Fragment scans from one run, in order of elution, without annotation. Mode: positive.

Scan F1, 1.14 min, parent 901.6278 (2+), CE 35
(155.071,6%) (173.460,100%) (179.507,6%) (191.886,9%) (221.970,7%) (250.622,8%)
(378.292,9%) (603.527,12%) (663.036,9%) (1446.706,9%) (1455.018,10%) (1559.538,10%)

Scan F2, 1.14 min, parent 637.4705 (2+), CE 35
(118.818,5%) (120.803,5%) (126.431,5%) (126.711,5%) (128.297,5%) (129.451,5%)
(163.033,6%) (173.460,100%) (210.558,7%) (281.969,8%) (325.290,8%) (535.687,9%)
(1261.505,10%)

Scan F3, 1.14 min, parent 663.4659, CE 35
(91.057,5%) (99.885,6%) (105.104,5%) (272.906,5%) (283.758,6%) (327.079,12%)
(351.852,6%) (383.142,12%) (439.204,19%) (495.267,47%) (551.330,23%) (607.393,24%)
(625.314,5%) (663.466,100%)

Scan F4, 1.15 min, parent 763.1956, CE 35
(89.060,100%) (118.981,46%) (133.086,55%) (136.101,55%) (228.797,65%) (265.000,58%)
(295.079,63%) (303.800,60%) (307.046,68%) (309.189,60%) (333.897,65%) (393.954,71%)
(487.842,71%) (741.436,77%)

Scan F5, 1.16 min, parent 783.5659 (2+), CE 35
(133.086,9%) (137.919,6%) (143.166,5%) (143.944,6%) (144.003,5%) (149.192,6%)
(154.288,5%) (157.685,6%) (164.735,7%) (173.462,100%) (262.812,7%) (309.227,8%)
(465.395,8%) (586.899,8%) (1035.178,9%) (1452.017,10%)

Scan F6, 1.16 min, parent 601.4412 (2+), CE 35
(133.086,34%) (134.090,10%) (151.899,8%) (170.505,10%) (173.460,100%) (224.857,10%)
(262.922,14%) (263.496,10%) (290.828,9%) (711.527,11%) (852.839,12%) (1090.960,11%)
(1171.988,11%)

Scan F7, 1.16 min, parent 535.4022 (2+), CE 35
(104.088,8%) (106.949,9%) (107.233,11%) (112.957,9%) (115.703,12%) (117.091,17%)
(118.408,10%) (119.026,10%) (121.376,10%) (133.086,62%) (134.358,10%) (140.646,13%)
(153.869,13%) (160.292,11%) (162.360,11%) (168.886,12%) (171.783,11%) (173.460,100%)
(177.112,35%) (210.996,15%) (221.138,22%) (231.026,16%) (349.655,15%) (356.784,15%)
(390.657,16%) (406.750,17%) (606.793,16%) (634.294,16%) (780.721,15%) (920.691,15%)

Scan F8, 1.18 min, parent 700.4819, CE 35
(89.060,100%) (133.087,69%) (140.927,21%) (250.890,24%) (255.938,24%) (382.361,27%)
(618.895,24%)

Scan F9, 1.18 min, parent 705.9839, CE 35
(89.060,100%) (93.120,49%) (133.087,60%) (140.176,60%) (158.068,54%) (253.746,55%)
(331.667,66%) (529.546,54%)

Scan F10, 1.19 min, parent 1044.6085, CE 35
(101.923,34%) (103.133,35%) (144.120,48%) (245.983,54%) (291.057,56%) (480.878,53%)
(549.967,100%) (977.266,66%)

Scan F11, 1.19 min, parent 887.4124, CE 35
(97.925,30%) (98.071,33%) (107.993,46%) (130.853,53%) (133.086,100%) (136.907,47%)
(793.132,72%)

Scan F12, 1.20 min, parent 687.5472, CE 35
(89.060,93%) (118.153,33%) (133.086,100%) (194.799,30%) (302.157,33%) (400.132,34%)
(687.546,76%)

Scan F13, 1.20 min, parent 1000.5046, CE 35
(119.024,51%) (136.016,59%) (263.733,80%) (340.718,82%) (352.367,76%) (387.688,100%)
(418.021,84%) (613.279,81%) (706.718,84%)

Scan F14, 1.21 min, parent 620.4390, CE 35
(89.060,31%) (120.035,10%) (121.065,16%) (133.086,28%) (154.036,10%) (181.839,10%)
(277.216,18%) (443.759,10%) (477.135,11%) (477.879,12%) (478.073,11%) (546.493,12%)
(551.854,11%) (603.411,37%) (620.442,100%)

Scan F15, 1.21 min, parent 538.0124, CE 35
(89.060,100%) (112.119,66%) (147.872,73%) (293.679,70%) (305.347,72%) (500.850,82%)

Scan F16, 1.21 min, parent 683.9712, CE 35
(87.092,39%) (89.060,100%) (133.086,90%) (212.247,46%) (309.086,47%) (363.234,40%)
(363.368,46%) (610.922,49%)

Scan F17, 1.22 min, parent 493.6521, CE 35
(89.060,33%) (121.955,12%) (173.456,94%) (173.465,100%) (173.475,16%) (189.391,14%)
(331.407,14%)

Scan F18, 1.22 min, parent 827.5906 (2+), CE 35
(143.955,7%) (156.425,7%) (158.051,7%) (173.458,100%) (187.659,8%) (189.053,10%)
(221.297,8%) (239.352,10%) (314.894,9%) (372.901,9%) (1161.554,10%) (1189.153,11%)
(1274.057,10%)

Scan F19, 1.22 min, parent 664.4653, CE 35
(88.005,8%) (89.060,27%) (133.086,23%) (140.939,9%) (277.217,16%) (288.055,11%)
(439.204,11%) (447.850,10%) (462.109,9%) (496.269,21%) (496.887,9%) (552.334,12%)
(608.397,20%) (647.435,15%) (664.470,100%)

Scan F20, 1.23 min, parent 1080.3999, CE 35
(121.014,36%) (127.140,35%) (133.086,100%) (133.856,37%) (140.104,36%) (166.182,38%)
(168.087,39%) (177.111,54%) (354.912,47%) (363.962,54%) (409.962,47%) (837.330,59%)

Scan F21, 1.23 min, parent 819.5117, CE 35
(89.060,63%) (93.932,45%) (118.958,57%) (139.828,65%) (141.165,63%) (152.192,73%)
(345.712,88%) (402.057,93%) (440.872,98%) (526.194,100%) (569.473,89%) (637.840,85%)

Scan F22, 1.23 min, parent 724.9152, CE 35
(87.044,33%) (89.060,100%) (127.981,32%) (133.087,66%) (138.823,27%) (143.136,33%)
(374.939,33%) (382.671,31%) (412.256,34%) (495.872,35%)

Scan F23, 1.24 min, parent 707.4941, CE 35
(89.060,42%) (108.930,20%) (119.110,21%) (130.928,21%) (133.087,46%) (149.980,21%)
(165.093,20%) (186.836,20%) (227.203,29%) (301.806,19%) (327.080,27%) (389.814,20%)
(439.207,50%) (495.271,98%) (551.333,34%) (607.396,65%) (663.461,100%) (691.465,34%)

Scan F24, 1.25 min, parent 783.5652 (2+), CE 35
(133.086,7%) (134.437,6%) (142.029,7%) (144.118,6%) (144.892,5%) (173.461,100%)
(197.810,6%) (368.429,7%) (369.594,8%) (511.408,7%) (1183.888,9%) (1506.824,10%)

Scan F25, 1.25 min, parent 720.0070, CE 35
(89.060,100%) (133.087,48%) (177.113,41%) (204.040,34%) (251.830,35%) (289.753,37%)
(391.309,42%) (454.214,36%) (572.512,34%)

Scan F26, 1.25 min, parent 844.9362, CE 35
(89.060,100%) (103.112,32%) (114.971,36%) (123.109,37%) (133.086,89%) (134.089,44%)
(169.128,43%) (177.113,52%) (295.005,54%) (473.123,59%) (790.546,61%)

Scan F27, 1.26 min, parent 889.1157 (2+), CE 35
(147.061,9%) (153.120,10%) (173.455,97%) (173.465,100%) (198.887,9%) (221.559,10%)
(239.991,9%) (292.754,10%) (329.973,10%) (344.401,11%) (594.927,11%) (676.131,11%)
(677.528,11%) (812.692,11%)

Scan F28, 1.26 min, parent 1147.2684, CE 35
(138.931,72%) (153.102,65%) (282.708,86%) (318.904,87%) (407.323,96%) (411.897,86%)
(520.576,93%) (633.721,94%) (640.815,100%) (705.672,89%)

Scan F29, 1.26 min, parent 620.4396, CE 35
(89.060,21%) (93.052,15%) (108.076,16%) (121.065,16%) (133.086,22%) (173.066,12%)
(177.112,15%) (233.191,21%) (277.217,41%) (286.219,13%) (470.855,16%) (603.411,44%)
(620.443,100%)

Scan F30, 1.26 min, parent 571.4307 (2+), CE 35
(114.872,9%) (125.468,10%) (133.086,67%) (134.089,16%) (139.066,11%) (146.164,12%)
(148.510,10%) (163.515,11%) (173.455,58%) (173.464,100%) (177.112,26%) (177.731,12%)
(178.007,12%) (179.152,13%) (180.449,12%) (322.565,16%) (371.230,24%) (372.232,16%)
(373.236,18%) (461.762,15%) (547.609,15%) (573.363,18%) (621.429,16%) (856.078,16%)
(1017.684,17%)

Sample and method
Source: Homo sapiens
Acquired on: Obitrap ID-X Tribrid
This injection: clinical group: deceased body donor; method: reversed-phase C18, positive ESI, lipidomics; material: tibial bone; decomposition stage: Skeletonised; time: 219 days post-mortem
Dataset: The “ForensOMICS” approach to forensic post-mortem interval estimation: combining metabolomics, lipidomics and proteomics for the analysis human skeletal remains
